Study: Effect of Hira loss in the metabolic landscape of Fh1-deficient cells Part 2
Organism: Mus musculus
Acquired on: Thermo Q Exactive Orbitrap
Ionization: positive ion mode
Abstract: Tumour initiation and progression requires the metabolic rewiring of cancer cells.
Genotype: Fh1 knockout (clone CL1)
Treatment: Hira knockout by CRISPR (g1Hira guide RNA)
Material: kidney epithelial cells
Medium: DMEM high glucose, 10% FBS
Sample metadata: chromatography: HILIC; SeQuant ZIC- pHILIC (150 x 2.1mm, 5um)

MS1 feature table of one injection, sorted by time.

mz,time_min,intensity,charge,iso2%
546.750,18.20,1.3e5,-,-
286.836,18.20,1.3e5,-,-
302.810,18.20,1.3e5,-,-
498.726,18.20,1.2e5,-,-
232.842,18.22,8.6e5,-,-
276.831,18.22,7.9e5,-,-
314.787,18.22,7.1e5,-,-
366.961,18.22,5.3e5,1,41
243.981,18.22,4.6e5,-,-
644.708,18.22,2.4e5,-,-
316.785,18.22,2.4e5,-,-
400.768,18.22,1.9e5,-,-
338.832,18.22,1.5e5,-,-
332.162,18.22,1.5e5,-,-
522.770,18.22,1.4e5,-,-
364.964,18.24,5.5e5,-,-
198.923,18.24,2.4e5,-,-
378.786,18.24,1.3e5,-,-
441.188,18.31,2.0e5,1,-
421.173,18.33,1.9e5,-,-
98.984,18.37,6.4e5,-,-
232.040,18.37,3.1e5,-,-
277.095,18.37,3.1e5,1,-
412.822,18.48,1.3e5,-,-
98.984,18.50,6.8e5,-,-
146.980,18.54,1.7e5,-,-
334.874,18.56,2.6e5,-,-
290.884,18.58,4.4e5,-,-
356.856,18.58,1.9e5,-,-
396.848,18.64,1.2e5,-,-
617.948,18.67,1.3e5,-,-
98.984,18.69,7.4e5,-,-
242.878,18.73,1.6e5,-,-
72.081,18.80,9.5e5,-,-
98.984,18.80,7.9e5,-,-
282.871,18.80,1.2e5,-,-
203.223,18.84,2.8e5,-,-
184.073,18.86,2.7e5,-,-
141.113,18.88,1.4e5,-,-
186.912,18.90,2.7e5,-,-
180.904,18.90,2.0e5,-,-
98.984,18.95,7.8e5,-,-
88.076,18.95,6.4e5,1,-
226.904,19.05,2.4e5,-,-
266.897,19.08,1.2e5,-,-
234.918,19.10,1.2e6,-,-
89.107,19.10,1.1e6,-,-
168.946,19.10,7.6e5,-,-
274.910,19.10,6.7e5,-,-
340.882,19.10,3.0e5,-,-
318.900,19.10,2.9e5,-,-
296.918,19.10,2.5e5,-,-
88.076,19.12,5.9e5,-,-
98.984,19.14,7.6e5,-,-
186.944,19.18,1.6e5,-,-
830.946,19.18,1.2e5,-,-
164.930,19.21,5.2e5,-,-
158.165,19.29,3.9e5,-,-
202.922,19.36,1.3e5,-,-
88.076,19.38,6.1e5,-,-
180.964,19.40,2.1e5,-,-
226.937,19.40,1.2e5,-,-
212.062,19.44,1.2e5,-,-
98.984,19.51,7.8e5,-,-
212.065,19.51,1.4e5,-,-
288.225,19.53,3.0e5,-,-
212.128,19.55,1.8e5,-,-
236.112,19.55,1.5e5,-,-
88.076,19.59,5.6e5,-,-
300.195,19.59,3.7e5,-,-
212.118,19.63,1.2e5,-,-
142.948,19.68,4.2e5,-,-
98.984,19.70,7.8e5,-,-
262.907,19.72,1.3e5,-,-
98.984,19.78,8.2e5,-,-
111.117,19.78,8.0e5,-,-
88.076,19.78,5.5e5,-,-
212.078,19.78,1.6e5,-,-
462.146,19.89,1.8e5,-,-
200.172,19.91,3.4e5,-,-
348.028,19.91,1.4e5,-,-
88.076,19.93,4.5e5,-,-
212.087,19.93,4.2e5,-,-
287.149,19.93,1.8e5,-,-
212.178,19.93,1.2e5,-,-
234.918,19.95,2.9e5,-,-
212.011,20.02,1.4e5,-,-
88.076,20.04,5.5e5,-,-
212.065,20.04,1.2e5,-,-
270.148,20.06,1.3e5,-,-
98.984,20.08,8.2e5,-,-
372.066,20.12,1.2e5,-,-
152.128,20.14,1.9e5,-,-
88.076,20.21,5.3e5,-,-
123.040,20.21,3.9e5,-,-
382.200,20.21,1.4e5,-,-
271.143,20.23,4.6e5,1,-
140.971,20.23,3.0e5,-,-
423.183,20.25,3.2e5,-,-
212.061,20.25,1.4e5,-,-
143.040,20.27,3.7e5,-,-
212.081,20.27,1.8e5,-,-
97.991,20.29,1.2e5,-,-
223.096,20.36,1.2e5,-,-
164.067,20.42,2.9e5,-,-
88.076,20.46,4.3e5,-,-
98.984,20.49,7.6e5,-,-
143.040,20.49,3.6e5,-,-
139.018,20.61,2.0e5,-,-
212.126,20.68,1.3e5,-,-
88.076,20.70,4.1e5,-,-
88.076,20.78,4.0e5,-,-
193.095,20.78,1.9e5,-,-
212.109,20.87,2.1e5,-,-
102.055,20.87,1.2e5,-,-
831.196,20.89,1.5e5,-,-
98.984,20.91,7.5e5,-,-
831.027,20.91,2.2e5,3,-
212.062,20.91,1.3e5,-,-
831.279,20.93,1.3e5,-,-
98.984,20.98,7.8e5,-,-
831.113,20.98,1.4e5,-,-
830.946,21.00,2.5e5,-,-
830.863,21.00,1.6e5,-,-
212.103,21.02,3.4e5,-,-
251.175,21.08,2.1e5,-,-
406.222,21.10,1.4e5,-,-
420.259,21.15,6.0e5,1,-
448.290,21.15,2.5e5,-,-
212.081,21.15,1.4e5,-,-
361.222,21.17,1.1e6,1,-
329.159,21.17,8.6e5,1,-
441.188,21.17,2.9e5,-,-
506.296,21.17,2.7e5,-,-
434.274,21.17,1.5e5,-,-
438.379,21.17,1.4e5,-,-
378.248,21.19,6.5e5,1,-
259.154,21.19,1.9e5,-,-
220.133,21.19,1.9e5,-,-
98.984,21.21,8.7e5,-,-
316.248,21.21,1.3e5,-,-
310.235,21.23,1.5e5,-,-
336.310,21.23,1.3e5,-,-
269.138,21.25,1.9e5,-,-
139.003,21.25,1.6e5,-,-
350.326,21.25,1.4e5,-,-
209.165,21.25,1.3e5,-,-
237.196,21.25,1.3e5,-,-
343.211,21.30,1.2e6,1,-
244.227,21.30,1.3e5,-,-
388.227,21.32,3.8e5,1,-
258.279,21.32,2.2e5,-,-
279.159,21.34,7.0e5,-,-
208.170,21.34,6.3e5,1,-
290.186,21.34,2.2e5,-,-
275.258,21.34,1.7e5,-,-
205.086,21.38,1.4e5,-,-
98.984,21.42,7.5e5,-,-
212.081,21.44,1.5e5,-,-
220.169,21.51,2.6e5,-,-
202.180,21.51,2.1e5,-,-
200.201,21.51,1.6e5,-,-
88.076,21.53,6.6e5,-,-
228.232,21.53,1.3e5,-,-
98.984,21.79,7.2e5,-,-
831.113,21.85,1.2e5,-,-
404.187,21.94,5.6e5,1,-
88.076,21.96,6.7e5,-,-
372.232,22.00,8.7e5,1,-
151.032,22.00,6.1e5,1,-
831.029,22.08,1.6e5,-,-
146.165,22.15,1.4e6,-,-
98.984,22.19,7.1e5,-,-
212.081,22.28,1.3e5,-,-
432.201,22.34,1.2e5,-,-
114.091,22.36,1.1e6,-,-
331.009,22.45,1.2e5,-,-
98.984,22.47,7.2e5,-,-
288.149,22.49,4.4e5,1,-
431.198,22.57,4.5e5,-,-
88.076,22.60,6.5e5,-,-
102.128,22.62,1.2e6,-,-
128.953,22.62,1.1e6,-,-
98.984,22.62,6.8e5,-,-
358.216,22.79,1.4e5,-,-
212.127,22.81,1.7e5,-,-
98.984,22.94,6.3e5,-,-
88.076,23.02,6.8e5,-,-
128.953,23.09,1.0e6,-,-
146.165,23.13,1.1e6,-,-
88.076,23.13,6.0e5,1,-
98.984,23.15,6.6e5,-,-
326.378,23.15,3.5e5,1,-
214.253,23.15,1.4e5,-,-
146.165,23.19,1.1e6,-,-
98.984,23.21,5.9e5,-,-
128.953,23.28,1.0e6,-,-
98.984,23.41,6.1e5,-,-
146.165,23.45,1.1e6,-,-
128.953,23.47,1.0e6,-,-
98.984,23.47,6.0e5,-,-
114.066,23.47,5.6e5,-,-
332.331,23.51,4.0e5,-,-
228.268,23.56,1.0e6,1,-
305.303,23.58,1.2e5,-,-
102.128,23.62,1.2e6,-,-
88.076,23.62,6.5e5,-,-
304.300,23.64,5.1e5,-,-
128.953,23.66,1.0e6,-,-
98.984,23.75,5.9e5,-,-
98.984,23.94,6.2e5,-,-
128.953,24.02,8.8e5,-,-
88.076,24.02,5.8e5,-,-
98.984,24.13,6.1e5,-,-
406.213,24.20,1.7e5,-,-
102.128,24.32,1.1e6,-,-
88.076,24.32,6.2e5,-,-
98.984,24.32,6.1e5,-,-
79.021,24.45,9.4e5,-,-
88.076,24.45,5.8e5,1,-
98.984,24.58,6.0e5,-,-
406.213,24.64,1.5e5,-,-
98.984,24.68,6.1e5,-,-
79.021,24.77,9.3e5,-,-
98.984,24.79,5.6e5,-,-
102.128,24.85,1.1e6,-,-
